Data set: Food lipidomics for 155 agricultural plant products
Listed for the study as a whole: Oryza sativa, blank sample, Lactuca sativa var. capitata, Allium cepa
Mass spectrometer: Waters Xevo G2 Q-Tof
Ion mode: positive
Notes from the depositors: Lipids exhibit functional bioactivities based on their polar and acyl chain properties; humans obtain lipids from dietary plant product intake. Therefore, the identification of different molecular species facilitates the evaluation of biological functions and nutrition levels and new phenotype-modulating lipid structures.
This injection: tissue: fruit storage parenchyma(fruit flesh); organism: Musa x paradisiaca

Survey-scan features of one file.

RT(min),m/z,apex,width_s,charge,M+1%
5.11,651.5822,8.0e2,7,-,-
5.11,700.5528,5.8e2,5,-,-
5.11,816.6473,5.0e2,4,-,-
5.11,822.6491,5.0e2,4,-,-
5.11,801.6415,3.3e2,5,-,-
5.11,673.4796,3.3e2,5,-,-
5.12,169.1353,6.5e2,3,-,-
5.12,339.2862,5.3e2,7,-,-
5.12,732.5565,4.2e2,14,-,-
5.14,688.5062,4.6e2,4,1,50
5.14,199.1737,3.8e2,8,-,-
5.14,626.5535,3.4e2,3,-,-
5.15,592.5523,7.2e2,3,-,-
5.15,657.4897,6.3e2,4,-,-
5.15,577.5106,5.5e2,5,-,-
5.15,677.5811,4.8e2,5,-,-
5.15,587.5497,4.0e2,3,-,-
5.15,699.6658,2.8e2,3,-,-
5.16,664.5865,7.3e2,5,-,-
5.16,149.0223,6.9e2,7,-,-
5.17,781.5543,5.2e2,5,-,-
5.17,692.5858,3.3e2,4,-,-
5.17,813.6022,3.3e2,5,-,-
5.17,697.4759,3.1e2,7,-,-
5.17,279.1615,2.8e2,3,-,-
5.18,714.5805,3.8e2,3,-,-
5.18,570.4462,3.5e2,2,-,-
5.18,690.5096,9.4e2,12,1,64
5.18,778.5288,5.6e2,3,-,-
5.18,665.5951,5.1e2,3,-,-
5.18,155.1179,4.5e2,1,-,-
5.18,139.1255,5.7e2,2,-,-
5.18,602.5292,4.6e2,3,-,-
5.18,199.1662,3.4e2,3,-,-
5.18,228.1970,3.0e2,3,-,-
5.19,650.5508,9.8e2,5,-,-
5.19,190.9548,8.6e2,2,-,-
5.19,690.5152,6.4e2,3,-,-
5.19,657.4837,7.8e2,2,-,-
5.19,716.5171,6.7e2,3,-,-
5.19,638.5427,5.3e2,3,-,-
5.19,139.1201,4.2e2,11,-,-
5.20,566.5810,1.0e3,2,-,-
5.20,789.6131,6.8e2,3,-,-
5.20,783.5868,4.8e2,2,-,-
5.20,778.5426,4.4e2,2,-,-
5.20,812.6399,1.0e3,2,-,-
5.20,757.5651,9.8e2,3,-,-
5.20,167.0294,2.8e2,2,-,-
5.21,149.0226,1.0e3,7,-,-
5.21,688.4922,5.7e2,7,-,-
5.21,706.6118,4.7e2,2,-,-
5.21,338.3376,4.2e2,2,-,-
5.21,695.4579,4.0e2,2,-,-
5.21,570.4355,3.8e2,3,-,-
5.21,125.1063,3.0e2,3,-,-
5.21,111.0934,2.9e2,6,-,-
5.21,785.5904,7.9e2,6,-,-
5.21,650.5836,7.6e2,2,-,-
5.21,679.5815,3.5e2,2,-,-
5.21,872.6135,3.1e2,2,-,-
5.22,871.6260,9.6e2,7,-,-
5.22,1000.7205,7.2e2,2,-,-
5.22,522.4296,6.6e2,3,-,-
5.22,714.5015,5.5e2,9,1,33
5.22,1002.7283,5.4e2,2,-,-
5.22,279.1575,4.1e2,2,-,-
5.22,620.5202,3.8e2,4,-,-
5.22,826.6520,5.7e2,2,-,-
5.23,638.5570,6.8e2,3,-,-
5.23,813.6453,3.5e2,1,-,-
5.23,800.6383,3.1e2,3,-,-
5.23,190.9549,6.3e2,3,-,-
5.23,894.5463,5.2e2,4,1,49
5.23,1001.7474,4.3e2,5,-,-
5.23,1023.7141,3.7e2,3,-,-
5.24,716.5227,9.8e2,5,-,-
5.24,664.5774,5.5e2,4,-,-
5.24,679.5937,5.2e2,3,-,-
5.24,780.5738,4.9e2,4,-,-
5.24,183.1496,2.8e2,3,-,-
5.24,717.5411,2.8e2,4,-,-
5.25,619.5326,7.0e2,3,-,-
5.25,650.5727,6.6e2,2,1,40
5.25,893.5279,6.5e2,4,-,-
5.25,664.5908,4.9e2,4,-,-
5.26,931.7613,3.6e2,3,-,-
5.27,868.6911,3.2e2,6,-,-
5.28,169.1285,8.9e2,2,-,-
5.28,1018.7649,7.2e2,4,-,-
5.28,903.7582,5.9e2,4,-,-
5.28,892.5321,5.7e2,4,-,-
5.28,594.5677,3.7e2,4,-,-
5.29,588.5521,6.5e2,5,-,-
5.29,858.6180,6.5e2,6,-,-
5.29,812.6116,5.8e2,6,-,-
5.29,395.3677,3.9e2,3,-,-
5.29,129.0997,3.9e2,4,-,-
5.29,882.6538,3.8e2,4,-,-
5.29,128.1075,6.0e2,5,-,-
5.30,780.5339,4.9e2,4,-,-
5.30,327.3058,4.1e2,4,-,-
5.31,1019.7347,1.0e3,2,-,-
5.31,167.0342,6.5e2,3,-,-
5.31,692.5185,4.7e2,6,-,-
5.31,151.1216,4.4e2,2,-,-
5.31,716.5393,4.3e2,3,-,-
5.31,327.3122,3.3e2,2,-,-
5.31,413.2638,3.0e2,4,-,-
5.31,715.5741,8.8e2,3,-,-
5.31,656.5867,6.3e2,3,-,-
5.31,691.5074,3.4e2,1,-,-
5.31,678.5887,2.8e2,1,-,-
5.32,624.5586,8.9e2,2,-,-
5.32,625.5711,4.4e2,3,-,-
5.32,820.5741,3.9e2,2,-,-
5.32,553.5167,3.4e2,3,-,-
5.32,702.6203,3.2e2,2,-,-
5.32,128.1050,2.9e2,5,-,-
5.32,784.5945,8.8e2,3,-,-
5.32,149.0264,7.2e2,2,-,-
5.32,615.5811,5.4e2,4,-,-
5.32,199.1692,4.8e2,2,-,-
5.32,601.5390,4.0e2,3,-,-
5.32,445.3685,3.1e2,3,-,-
5.33,1023.6864,1.0e3,2,1,40
5.33,716.5063,5.8e2,2,-,-
5.33,778.5423,3.7e2,4,1,49
5.33,592.5012,1.1e3,2,-,-
5.33,656.5720,6.6e2,2,1,26
5.33,427.3774,5.8e2,6,-,-
5.33,714.4925,4.2e2,2,-,-
5.33,125.1082,3.5e2,12,-,-
5.33,1160.0212,2.9e2,2,-,-
5.34,1023.7036,9.4e2,4,-,-
5.34,784.5649,6.7e2,3,1,44
5.34,714.5864,5.4e2,1,1,35
5.34,853.6950,3.4e2,1,-,-
5.34,338.3442,2.8e2,2,-,-
5.34,815.6634,5.5e2,2,-,-
5.34,783.5644,3.8e2,5,-,-
5.34,553.4405,6.1e2,1,-,-
5.34,628.5262,5.6e2,3,-,-
5.34,642.5667,4.6e2,2,-,-
5.34,812.6237,4.2e2,3,-,-
5.34,872.6257,3.1e2,4,-,-
5.34,807.6671,2.8e2,2,-,-
5.35,853.6603,1.0e3,2,-,-
5.35,716.5247,7.9e2,2,-,-
5.35,840.6419,7.1e2,2,-,-
5.35,787.6037,5.2e2,5,-,-
5.35,1019.7516,5.1e2,3,-,-
5.35,781.5529,3.8e2,4,-,-
5.35,813.6089,3.0e2,1,-,-
5.35,857.6209,8.4e2,3,-,-
5.35,167.0324,4.1e2,2,-,-
5.35,798.6289,4.0e2,2,-,-
5.35,624.5565,3.8e2,3,-,-
5.36,858.6294,7.5e2,6,1,56
5.36,714.5081,5.5e2,3,-,-
5.36,828.6381,4.7e2,1,-,-
5.36,170.1285,1.1e3,14,-,-
5.36,780.5543,7.7e2,2,-,-
5.36,171.1501,7.6e2,12,-,-
5.36,757.5525,7.4e2,3,-,-
5.36,129.1016,6.0e2,2,-,-
5.36,892.5319,5.7e2,2,-,-
5.36,628.5437,3.3e2,2,-,-
5.36,188.2011,2.8e2,2,-,-
5.37,552.4296,8.9e2,3,-,-
5.37,782.5787,7.6e2,2,-,-
5.37,207.1631,3.7e2,3,-,-
5.37,854.6815,8.4e2,3,-,-
5.37,392.2826,6.6e2,2,-,-
5.37,596.5389,5.3e2,3,-,-
5.37,841.6607,4.9e2,2,-,-
5.37,688.5002,4.6e2,5,-,-
5.37,530.5014,2.8e2,3,-,-
5.38,853.6721,7.8e2,4,-,-
5.38,686.1996,7.8e2,2,1,28
5.38,683.5865,3.3e2,1,-,-
5.38,633.4898,6.6e2,3,-,-
5.38,806.6683,5.3e2,2,-,-
5.38,653.5794,4.2e2,2,-,-
5.38,339.2927,1.1e3,3,-,-
5.38,761.5945,1.1e3,2,1,39
5.38,149.0209,6.6e2,3,-,-
5.38,627.5893,6.3e2,4,-,-
5.38,279.1633,4.8e2,3,-,-
5.38,301.2098,4.5e2,4,-,-
5.38,781.5624,4.4e2,3,-,-
5.38,340.2855,3.6e2,1,-,-
5.39,595.5283,1.1e3,4,-,-
5.39,618.5111,1.0e3,4,-,-
5.39,641.5922,5.3e2,2,-,-
5.40,655.5794,7.7e2,2,-,-
5.40,618.5204,5.9e2,3,-,-
5.40,682.5955,5.5e2,3,-,-
5.40,757.5404,4.6e2,4,-,-
5.40,633.4774,4.5e2,2,-,-
5.40,721.4756,4.5e2,2,-,-
5.40,815.6715,3.1e2,3,-,-
5.41,782.5650,7.5e2,3,-,-
5.41,578.5020,4.8e2,3,-,-
5.41,668.5989,4.7e2,5,-,-
5.41,128.1083,4.5e2,9,-,-
5.41,641.5685,4.2e2,3,-,-
5.42,640.5818,1.1e3,5,-,-
5.42,786.6069,7.3e2,4,1,67
5.42,812.6046,4.3e2,3,-,-
5.42,778.5193,4.1e2,2,-,-
5.42,774.6065,3.5e2,2,-,-
5.42,684.1920,4.8e2,1,-,-
5.42,976.7218,4.6e2,1,-,-
5.42,155.1163,3.7e2,9,-,-
5.42,702.5580,6.7e2,4,1,70
5.42,151.1191,5.5e2,3,-,-
5.42,167.0366,5.0e2,4,-,-
5.42,450.3520,2.9e2,4,-,-
5.43,849.6810,7.5e2,3,-,-
5.43,655.6111,6.1e2,6,-,-
5.43,553.4396,5.6e2,3,-,-
5.43,714.5051,5.1e2,2,-,-
5.43,761.5742,4.7e2,6,-,-
5.43,690.5108,8.9e2,13,1,50
5.43,814.6326,8.9e2,4,-,-
5.43,338.3410,4.5e2,1,-,-
5.43,785.5890,4.5e2,7,-,-
5.43,566.5539,4.0e2,2,-,-
5.43,780.5292,3.6e2,2,-,-
5.44,871.6210,5.3e2,4,-,-
5.44,419.3167,4.9e2,3,-,-
5.45,846.6300,4.9e2,2,-,-
5.45,868.6874,4.1e2,2,-,-
5.45,301.2179,4.1e2,8,-,-
5.45,697.4720,3.6e2,2,-,-
5.45,450.3594,3.7e2,2,-,-
5.45,688.4845,3.3e2,6,-,-
5.46,849.6691,7.8e2,2,-,-
5.46,716.5167,5.8e2,7,-,-
5.46,885.6310,5.7e2,1,-,-
5.46,828.6953,5.2e2,3,-,-
5.46,129.1039,4.0e2,2,-,-
5.46,552.4248,8.6e2,2,-,-
5.46,847.7070,7.4e2,4,-,-
5.46,139.1233,3.9e2,2,-,-
5.46,869.6807,3.8e2,2,-,-
5.46,976.7336,8.0e2,4,-,-
5.46,845.6191,5.2e2,5,-,-
5.47,640.5872,8.0e2,3,-,-
5.47,578.5307,7.6e2,6,-,-
5.47,392.2832,5.7e2,2,-,-
5.47,183.1470,3.5e2,6,-,-
5.47,113.0719,3.1e2,1,-,-
5.47,633.4937,3.0e2,2,-,-
5.47,815.6519,5.5e2,2,-,-
5.47,653.5694,5.0e2,3,-,-
5.47,680.5965,3.6e2,2,-,-
5.47,788.6041,2.9e2,4,-,-
5.48,639.5798,1.0e3,3,-,-
5.48,690.4983,9.9e2,5,-,-
5.48,578.5217,8.5e2,2,-,-
5.48,784.5911,7.4e2,6,-,-
5.48,653.5860,7.0e2,2,-,-
5.48,761.5850,6.0e2,6,-,-
5.48,617.5038,5.8e2,1,-,-
5.48,545.5038,4.6e2,3,-,-
5.48,874.6516,4.0e2,3,-,-
5.48,714.5191,5.8e2,5,-,-
5.48,870.6506,5.1e2,2,-,-
5.48,427.3727,4.2e2,3,-,-
5.48,874.6282,3.8e2,2,-,-
5.48,1019.7932,3.5e2,3,-,-
5.49,652.5452,4.9e2,4,-,-
5.49,338.3379,4.6e2,1,-,-
5.49,787.5957,4.1e2,2,-,-
5.49,894.6340,3.3e2,3,-,-
5.50,884.6356,7.7e2,4,-,-
5.50,786.5931,5.0e2,6,-,-
5.50,199.1646,4.7e2,3,-,-
5.50,784.5829,7.9e2,4,-,-
5.50,882.7141,6.9e2,3,-,-
5.50,870.6244,6.7e2,2,-,-
5.50,993.7804,4.1e2,2,-,-
5.50,142.1232,3.3e2,2,-,-
5.50,207.1543,3.2e2,6,-,-
5.51,782.5692,7.9e2,4,-,-
5.51,882.6936,7.5e2,4,-,-
5.51,1002.7404,4.6e2,3,-,-
5.51,781.5541,3.4e2,4,-,-
5.51,1049.7047,1.0e3,3,-,-
5.51,757.5487,8.3e2,8,-,-
5.51,427.3870,4.6e2,3,-,-
5.51,129.1002,3.6e2,5,-,-
5.51,575.5088,3.2e2,3,-,-
5.51,787.6086,2.9e2,2,-,-
5.51,692.5115,2.8e2,3,-,-
5.52,680.6245,6.0e2,3,-,-
5.52,917.7773,4.7e2,3,-,-
5.53,813.6112,8.3e2,5,-,-
5.53,652.5756,8.0e2,5,-,-
5.53,830.6946,7.9e2,3,-,-
5.53,843.6891,4.6e2,2,-,-
5.53,874.6404,4.0e2,4,-,-
5.53,778.5439,2.8e2,3,-,-
5.53,1045.7564,6.8e2,3,1,87
5.53,680.5949,4.3e2,3,-,-
5.54,833.6061,1.0e3,2,-,-
5.54,696.6631,6.7e2,2,-,-
5.54,1033.7521,5.8e2,5,-,-
5.54,816.6412,5.0e2,11,-,-
5.54,896.6416,3.6e2,3,-,-
5.54,680.6147,1.1e3,6,1,34
5.54,666.5997,7.6e2,3,-,-
5.54,643.5226,6.5e2,4,-,-
5.54,854.6786,4.8e2,3,-,-
5.54,128.1071,4.2e2,2,-,-
5.54,524.4521,3.7e2,3,-,-
5.55,1037.6987,7.3e2,4,-,-
5.55,834.6308,4.5e2,2,-,-
5.55,125.1079,4.1e2,8,-,-
5.55,802.6574,9.1e2,1,-,-
5.55,861.7054,6.1e2,5,-,-
5.55,1038.7203,5.2e2,2,1,37
5.55,870.6386,4.7e2,4,-,-
5.55,596.5984,3.3e2,2,-,-
5.55,834.5977,3.1e2,4,-,-
5.55,183.1398,2.9e2,3,-,-
5.55,853.6755,1.0e3,3,-,-
5.55,1049.7309,7.8e2,2,-,-
5.55,786.6077,6.0e2,4,-,-
5.56,301.2200,3.8e2,1,-,-
5.56,688.4854,9.2e2,2,-,-
5.56,802.6386,5.9e2,3,-,-
5.56,679.5919,5.1e2,4,-,-
5.56,780.5512,4.8e2,4,-,-
5.56,171.1559,3.6e2,3,-,-
5.57,1032.7562,8.9e2,3,-,-
5.57,852.6691,7.6e2,2,-,-
5.57,341.3059,7.4e2,2,-,-
5.57,209.0796,3.2e2,2,-,-
5.58,279.1599,6.4e2,3,-,-
5.58,815.6366,6.2e2,4,-,-
5.58,782.5493,5.3e2,4,-,-
5.58,784.6102,3.7e2,2,-,-
5.58,787.6049,3.0e2,2,-,-
5.58,171.1476,6.9e2,12,-,-
5.58,714.5134,6.0e2,3,1,54
5.58,803.6535,4.6e2,3,-,-
5.58,1037.7370,2.8e2,4,-,-
5.59,873.6623,7.1e2,3,-,-
5.59,167.0344,4.5e2,3,-,-
5.59,870.6171,4.3e2,3,-,-
5.59,850.6794,4.0e2,2,-,-
5.59,807.6064,3.9e2,2,-,-
5.59,190.9578,1.1e3,7,-,-
5.59,575.5078,6.5e2,3,-,-
5.59,851.6673,3.8e2,2,-,-
5.59,338.3338,3.1e2,4,-,-
5.60,183.1493,5.7e2,3,-,-
5.60,874.6245,3.0e2,3,-,-
5.60,716.5234,7.1e2,8,-,-
5.60,698.6718,6.2e2,2,-,-
5.60,760.5974,4.7e2,1,-,-
5.60,894.6202,4.1e2,1,-,-
5.60,198.1591,3.0e2,4,-,-
5.61,802.6158,5.4e2,2,-,-
5.61,671.6307,4.9e2,5,1,52
5.61,129.0998,3.0e2,2,-,-
5.61,780.5570,9.4e2,2,1,21
5.61,716.5840,9.2e2,4,1,62
5.61,829.6918,5.9e2,3,-,-
5.61,392.2878,4.8e2,7,-,-
5.61,783.5608,4.3e2,2,-,-
5.61,118.0872,3.1e2,4,-,-
5.61,114.0920,3.1e2,2,-,-
5.61,699.6950,2.9e2,2,-,-
5.61,151.1271,2.9e2,2,-,-
5.61,712.4808,2.8e2,2,-,-
5.61,759.5645,8.2e2,3,-,-
5.61,873.6352,8.1e2,5,-,-
5.61,111.0937,4.1e2,2,-,-
5.61,870.6299,3.6e2,2,-,-
5.61,896.7389,3.4e2,1,-,-
5.61,595.5951,3.0e2,1,-,-
5.61,815.6313,2.9e2,2,-,-
5.62,866.6711,4.0e2,2,1,59
5.62,653.6736,3.7e2,2,-,-
5.62,149.0199,8.5e2,2,-,-
5.62,884.6338,6.1e2,5,-,-
5.62,170.1374,4.1e2,2,-,-
5.62,788.6248,4.0e2,3,-,-
5.63,695.4553,3.7e2,3,-,-
5.63,691.5033,3.3e2,1,-,-
5.63,678.6400,3.0e2,1,-,-
5.63,869.7011,8.9e2,3,-,-
5.63,651.6449,6.3e2,4,-,-
5.63,952.7279,3.8e2,1,-,-
5.63,924.7067,3.3e2,6,-,-
5.63,926.7239,2.8e2,3,-,-
